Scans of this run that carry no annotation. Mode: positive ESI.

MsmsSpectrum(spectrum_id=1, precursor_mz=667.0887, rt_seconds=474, Mz=[152.062, 457.999, 476.758, 477.983, 539.996, 540.997, 558.002, 622.025, 623.037, 624.026], h=[101, 50, 51, 76, 92, 78, 53, 999, 128, 56])

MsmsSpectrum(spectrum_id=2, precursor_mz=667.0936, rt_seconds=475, Mz=[164.928, 262.874, 336.865, 354.938, 369.976, 432.124, 540.013, 559.003, 622.034, 623.031], h=[53, 57, 65, 54, 49, 50, 168, 76, 999, 161])

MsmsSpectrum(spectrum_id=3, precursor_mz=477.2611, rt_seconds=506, Mz=[112.073, 266.182, 276.158, 294.166, 386.200, 396.185, 414.190, 432.204, 433.206, 477.265], h=[66, 94, 91, 333, 94, 68, 74, 999, 215, 634])

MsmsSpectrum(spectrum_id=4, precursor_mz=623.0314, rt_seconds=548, Mz=[393.969, 413.976, 415.972, 455.987, 475.995, 477.990, 540.006, 541.006, 558.017, 623.032], h=[233, 170, 152, 179, 212, 356, 922, 130, 331, 999])

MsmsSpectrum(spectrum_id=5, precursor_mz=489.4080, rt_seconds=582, Mz=[131.069, 149.060, 184.973, 191.034, 376.198, 444.353, 445.347, 446.363, 474.345, 489.406], h=[58, 105, 63, 69, 63, 999, 179, 83, 57, 636])

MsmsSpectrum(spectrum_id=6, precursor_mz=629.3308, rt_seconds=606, Mz=[176.993, 193.078, 221.069, 318.086, 342.107, 362.010, 387.174, 583.421, 595.017, 629.330], h=[128, 88, 73, 70, 95, 77, 75, 104, 75, 999])

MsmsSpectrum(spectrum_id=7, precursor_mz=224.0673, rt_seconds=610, Mz=[135.101, 141.951, 191.005, 192.001, 207.031, 208.040, 209.015, 210.017, 211.006, 214.984], h=[411, 284, 999, 363, 741, 468, 769, 349, 261, 295])

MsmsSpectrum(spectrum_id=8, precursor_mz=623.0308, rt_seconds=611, Mz=[331.950, 393.971, 413.978, 455.987, 475.996, 477.989, 540.007, 541.009, 558.016, 623.033], h=[145, 208, 135, 222, 176, 295, 926, 144, 300, 999])

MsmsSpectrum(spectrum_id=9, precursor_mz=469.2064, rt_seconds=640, Mz=[153.057, 173.075, 195.101, 203.058, 215.982, 241.120, 282.084, 357.329, 423.217, 469.206], h=[105, 77, 93, 53, 83, 56, 64, 52, 88, 999])

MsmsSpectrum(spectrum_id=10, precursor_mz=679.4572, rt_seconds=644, Mz=[149.092, 197.044, 283.156, 313.024, 321.252, 337.234, 351.221, 545.721, 677.305, 679.463], h=[41, 36, 38, 38, 39, 47, 68, 40, 92, 999])

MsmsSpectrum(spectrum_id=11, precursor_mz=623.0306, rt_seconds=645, Mz=[331.953, 393.970, 413.975, 415.974, 455.986, 475.995, 477.989, 540.006, 558.016, 623.033], h=[152, 217, 143, 160, 206, 256, 350, 999, 298, 881])

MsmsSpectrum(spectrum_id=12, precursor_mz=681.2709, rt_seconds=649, Mz=[235.095, 337.226, 363.249, 545.273, 591.285, 592.287, 635.263, 636.262, 679.466, 681.271], h=[48, 50, 60, 72, 143, 76, 70, 55, 211, 999])

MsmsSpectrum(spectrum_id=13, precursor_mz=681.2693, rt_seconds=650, Mz=[125.020, 335.217, 353.227, 419.101, 545.260, 591.278, 635.275, 678.441, 679.468, 681.268], h=[97, 92, 89, 100, 82, 228, 90, 132, 209, 999])

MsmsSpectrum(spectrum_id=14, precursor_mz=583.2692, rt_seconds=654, Mz=[115.075, 235.099, 264.169, 270.130, 355.240, 423.202, 517.295, 537.273, 558.019, 583.271], h=[59, 51, 46, 47, 64, 51, 49, 91, 81, 999])

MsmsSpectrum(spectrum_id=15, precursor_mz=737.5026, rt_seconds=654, Mz=[137.059, 139.042, 185.978, 196.024, 209.118, 331.172, 468.318, 497.279, 509.355, 737.502], h=[60, 70, 61, 85, 69, 57, 76, 60, 58, 999])

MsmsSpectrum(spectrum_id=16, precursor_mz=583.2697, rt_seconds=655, Mz=[245.110, 246.029, 267.114, 280.125, 289.811, 315.130, 459.079, 537.272, 558.007, 583.271], h=[42, 43, 50, 44, 39, 42, 47, 52, 102, 999])

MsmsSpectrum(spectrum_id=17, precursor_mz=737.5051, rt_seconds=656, Mz=[238.106, 277.143, 362.188, 393.196, 405.262, 421.243, 471.336, 537.316, 735.486, 737.501], h=[84, 73, 77, 76, 76, 93, 75, 71, 76, 999])

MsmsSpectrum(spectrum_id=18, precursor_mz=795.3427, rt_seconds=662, Mz=[272.079, 275.218, 354.178, 403.272, 407.150, 542.975, 659.356, 705.339, 706.365, 795.336], h=[60, 59, 60, 93, 62, 60, 64, 108, 61, 999])

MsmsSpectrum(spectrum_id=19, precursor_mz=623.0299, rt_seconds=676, Mz=[393.970, 413.977, 415.971, 455.987, 475.995, 477.991, 540.006, 541.010, 558.016, 623.030], h=[169, 190, 120, 163, 238, 356, 876, 134, 315, 999])

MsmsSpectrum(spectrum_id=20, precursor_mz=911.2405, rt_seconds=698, Mz=[119.037, 147.101, 462.020, 554.005, 555.010, 556.001, 642.046, 686.081, 909.420, 911.240], h=[30, 78, 32, 999, 103, 72, 30, 66, 56, 141])

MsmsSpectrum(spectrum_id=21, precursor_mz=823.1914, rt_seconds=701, Mz=[103.075, 133.086, 394.329, 553.938, 554.011, 555.002, 555.996, 642.066, 686.099, 821.417], h=[124, 101, 48, 55, 999, 182, 78, 64, 67, 59])

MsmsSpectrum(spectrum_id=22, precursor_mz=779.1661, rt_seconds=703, Mz=[156.038, 157.133, 299.060, 344.972, 349.093, 355.079, 356.085, 423.360, 554.009, 777.564], h=[54, 49, 105, 72, 67, 83, 63, 50, 999, 130])

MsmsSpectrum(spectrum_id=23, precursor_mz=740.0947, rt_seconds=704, Mz=[138.090, 141.052, 185.080, 232.994, 242.129, 381.284, 554.050, 737.496, 738.509, 740.094], h=[111, 197, 273, 81, 136, 72, 85, 90, 77, 999])

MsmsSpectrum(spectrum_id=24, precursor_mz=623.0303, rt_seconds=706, Mz=[331.953, 393.971, 415.973, 455.986, 475.993, 477.990, 540.005, 541.010, 558.016, 623.031], h=[119, 216, 162, 230, 232, 389, 999, 128, 354, 971])

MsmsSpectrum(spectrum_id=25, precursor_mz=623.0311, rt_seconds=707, Mz=[331.952, 393.969, 413.977, 415.971, 455.990, 475.993, 477.989, 540.006, 558.017, 623.032], h=[121, 232, 118, 116, 168, 194, 346, 859, 291, 999])

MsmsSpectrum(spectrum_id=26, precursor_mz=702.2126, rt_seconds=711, Mz=[223.064, 225.039, 285.010, 299.063, 300.062, 355.070, 356.070, 359.029, 371.100, 429.092], h=[721, 349, 564, 593, 273, 999, 415, 527, 340, 454])

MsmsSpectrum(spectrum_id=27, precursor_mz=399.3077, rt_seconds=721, Mz=[121.100, 179.102, 194.078, 244.138, 269.159, 292.188, 303.043, 337.227, 397.286, 399.305], h=[56, 46, 42, 43, 51, 44, 55, 41, 171, 999])

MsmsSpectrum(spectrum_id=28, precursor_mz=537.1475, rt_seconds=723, Mz=[223.064, 225.044, 281.047, 282.281, 283.284, 285.012, 299.064, 303.016, 355.068, 461.270], h=[206, 333, 142, 999, 169, 277, 239, 150, 181, 184])

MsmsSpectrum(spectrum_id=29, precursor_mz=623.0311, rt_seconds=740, Mz=[351.959, 393.971, 413.979, 415.972, 455.985, 475.993, 477.991, 540.005, 558.017, 623.033], h=[137, 248, 170, 140, 192, 231, 403, 999, 397, 975])

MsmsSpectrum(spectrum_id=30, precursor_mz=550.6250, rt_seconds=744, Mz=[133.012, 165.094, 167.029, 193.015, 282.269, 298.350, 305.135, 309.340, 494.015, 550.628], h=[20, 27, 19, 42, 29, 26, 26, 18, 19, 999])

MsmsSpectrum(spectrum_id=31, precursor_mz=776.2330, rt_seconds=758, Mz=[167.057, 223.064, 285.012, 299.062, 355.069, 356.071, 357.065, 359.026, 371.101, 429.084], h=[150, 317, 224, 578, 999, 293, 218, 381, 320, 212])

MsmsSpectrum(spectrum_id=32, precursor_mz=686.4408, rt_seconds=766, Mz=[223.071, 225.045, 229.116, 291.165, 292.186, 327.680, 359.033, 514.331, 610.413, 686.442], h=[133, 107, 84, 92, 79, 79, 120, 85, 124, 999])

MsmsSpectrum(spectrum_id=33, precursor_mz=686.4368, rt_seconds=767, Mz=[123.077, 167.095, 237.922, 266.994, 299.058, 303.936, 553.340, 666.479, 684.564, 686.443], h=[92, 71, 76, 89, 107, 77, 68, 99, 141, 999])

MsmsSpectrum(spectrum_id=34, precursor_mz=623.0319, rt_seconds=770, Mz=[287.948, 331.954, 393.967, 415.973, 455.985, 475.993, 477.987, 540.003, 558.012, 623.031], h=[126, 112, 199, 147, 194, 222, 248, 826, 392, 999])

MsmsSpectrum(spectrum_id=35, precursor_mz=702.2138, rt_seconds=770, Mz=[223.064, 225.045, 285.008, 299.061, 300.062, 355.068, 356.071, 357.065, 359.030, 360.027], h=[426, 339, 320, 736, 235, 999, 376, 208, 611, 265])

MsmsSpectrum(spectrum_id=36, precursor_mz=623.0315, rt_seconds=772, Mz=[331.957, 393.971, 413.979, 415.972, 455.987, 475.989, 477.990, 540.005, 558.016, 623.034], h=[97, 195, 127, 136, 138, 210, 272, 981, 296, 999])

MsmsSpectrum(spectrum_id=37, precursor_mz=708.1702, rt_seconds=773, Mz=[223.063, 299.067, 300.065, 301.060, 355.070, 356.068, 357.070, 358.066, 361.030, 708.173], h=[332, 403, 354, 428, 431, 515, 999, 344, 432, 580])

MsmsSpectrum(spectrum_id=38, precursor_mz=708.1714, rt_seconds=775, Mz=[224.066, 300.063, 301.059, 355.067, 356.065, 357.067, 358.064, 359.026, 361.026, 708.170], h=[591, 486, 589, 491, 545, 811, 683, 561, 999, 762])

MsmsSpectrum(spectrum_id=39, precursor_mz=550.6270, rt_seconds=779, Mz=[123.078, 137.066, 145.005, 219.025, 236.139, 293.141, 341.195, 517.375, 548.298, 550.629], h=[41, 45, 37, 44, 38, 52, 38, 37, 43, 999])

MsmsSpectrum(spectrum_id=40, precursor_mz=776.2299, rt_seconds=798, Mz=[223.066, 225.042, 281.055, 285.008, 299.062, 355.070, 356.069, 357.074, 359.032, 371.104], h=[213, 172, 157, 357, 474, 999, 275, 261, 453, 285])

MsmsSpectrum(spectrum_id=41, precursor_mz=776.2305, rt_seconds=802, Mz=[223.064, 225.044, 285.010, 299.062, 355.070, 356.070, 357.065, 359.028, 371.100, 429.093], h=[245, 153, 208, 569, 999, 243, 161, 408, 254, 217])

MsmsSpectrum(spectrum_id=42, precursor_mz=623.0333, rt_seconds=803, Mz=[290.927, 331.952, 393.967, 455.987, 475.994, 477.990, 540.002, 541.008, 558.021, 623.031], h=[89, 113, 306, 177, 218, 403, 855, 141, 411, 999])

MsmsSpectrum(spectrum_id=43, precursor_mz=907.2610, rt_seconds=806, Mz=[167.054, 221.085, 239.094, 299.061, 355.070, 356.071, 357.069, 359.029, 429.090, 430.088], h=[251, 201, 718, 447, 999, 285, 236, 621, 742, 337])

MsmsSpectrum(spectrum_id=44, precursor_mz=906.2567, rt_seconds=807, Mz=[167.059, 225.043, 239.094, 299.063, 300.061, 355.069, 356.072, 359.030, 429.086, 430.089], h=[243, 318, 807, 556, 215, 999, 238, 590, 741, 296])

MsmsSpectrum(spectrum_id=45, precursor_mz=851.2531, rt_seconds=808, Mz=[285.009, 299.062, 355.069, 356.078, 357.069, 359.026, 360.023, 371.098, 372.099, 429.090], h=[217, 440, 999, 162, 152, 365, 174, 277, 171, 220])

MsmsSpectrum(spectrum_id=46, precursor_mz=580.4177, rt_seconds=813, Mz=[116.081, 131.075, 261.142, 282.277, 283.280, 287.152, 380.241, 429.013, 578.660, 580.415], h=[82, 80, 68, 149, 88, 74, 244, 67, 155, 999])

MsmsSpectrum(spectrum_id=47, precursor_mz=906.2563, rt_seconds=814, Mz=[167.054, 225.043, 239.096, 299.061, 355.070, 356.071, 359.029, 360.031, 429.089, 430.088], h=[290, 287, 659, 492, 999, 376, 565, 194, 791, 273])

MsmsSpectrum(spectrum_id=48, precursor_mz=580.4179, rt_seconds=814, Mz=[209.114, 225.153, 239.043, 251.039, 258.220, 282.280, 303.301, 333.124, 380.236, 580.418], h=[59, 68, 65, 55, 56, 104, 56, 55, 79, 999])

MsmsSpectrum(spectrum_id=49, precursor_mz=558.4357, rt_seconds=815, Mz=[110.108, 150.084, 168.058, 191.175, 209.189, 243.060, 277.174, 322.232, 340.250, 358.251], h=[191, 252, 185, 202, 283, 196, 261, 400, 999, 224])

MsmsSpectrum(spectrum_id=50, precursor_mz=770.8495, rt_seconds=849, Mz=[158.963, 226.951, 227.952, 228.965, 294.936, 362.925, 363.931, 430.914, 431.922, 498.902], h=[123, 999, 24, 19, 49, 267, 13, 119, 19, 27])

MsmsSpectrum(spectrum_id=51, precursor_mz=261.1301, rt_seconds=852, Mz=[136.148, 146.083, 149.056, 149.134, 164.118, 186.052, 202.123, 218.156, 259.274, 261.129], h=[36, 36, 42, 37, 60, 50, 58, 39, 51, 999])

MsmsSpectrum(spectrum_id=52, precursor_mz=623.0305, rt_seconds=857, Mz=[216.922, 226.952, 393.969, 413.976, 455.988, 475.989, 477.990, 540.005, 558.016, 623.036], h=[182, 138, 164, 162, 148, 198, 391, 880, 279, 999])

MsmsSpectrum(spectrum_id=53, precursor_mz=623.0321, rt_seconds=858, Mz=[331.957, 393.972, 413.977, 455.986, 475.994, 477.992, 540.006, 541.011, 558.014, 623.029], h=[144, 169, 143, 166, 253, 332, 945, 121, 307, 999])

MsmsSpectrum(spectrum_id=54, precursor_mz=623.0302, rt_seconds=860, Mz=[393.971, 413.976, 415.970, 455.986, 475.994, 477.990, 540.008, 541.008, 558.013, 623.031], h=[231, 170, 123, 160, 216, 326, 999, 127, 363, 973])

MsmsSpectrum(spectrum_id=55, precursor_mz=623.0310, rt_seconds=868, Mz=[331.952, 393.972, 413.978, 455.984, 475.994, 477.988, 540.006, 541.009, 558.016, 623.031], h=[91, 182, 133, 224, 193, 355, 955, 96, 333, 999])

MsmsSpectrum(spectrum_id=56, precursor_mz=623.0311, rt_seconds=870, Mz=[351.960, 393.971, 413.976, 415.971, 455.986, 475.995, 477.989, 540.008, 558.016, 623.033], h=[129, 290, 181, 158, 254, 230, 466, 966, 348, 999])

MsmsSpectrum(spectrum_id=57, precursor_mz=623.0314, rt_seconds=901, Mz=[393.971, 413.976, 415.975, 455.988, 475.994, 477.990, 540.005, 541.012, 558.015, 623.032], h=[228, 152, 139, 175, 201, 387, 957, 137, 331, 999])

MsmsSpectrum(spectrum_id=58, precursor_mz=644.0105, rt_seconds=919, Mz=[302.136, 378.008, 382.949, 449.149, 477.987, 518.007, 562.418, 566.077, 602.013, 644.014], h=[70, 60, 58, 61, 79, 64, 62, 72, 151, 999])

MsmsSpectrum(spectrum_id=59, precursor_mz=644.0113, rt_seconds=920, Mz=[417.760, 467.501, 540.014, 550.166, 587.825, 602.030, 603.029, 608.342, 622.027, 644.011], h=[57, 55, 75, 55, 56, 210, 84, 57, 62, 999])

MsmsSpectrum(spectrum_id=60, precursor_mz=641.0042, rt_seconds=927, Mz=[129.076, 306.925, 313.101, 479.455, 494.824, 540.057, 602.020, 603.034, 622.031, 623.037], h=[144, 142, 146, 154, 150, 149, 999, 172, 223, 154])

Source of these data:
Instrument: maXis
Material: tetrodotoxin
Run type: standard
Dataset: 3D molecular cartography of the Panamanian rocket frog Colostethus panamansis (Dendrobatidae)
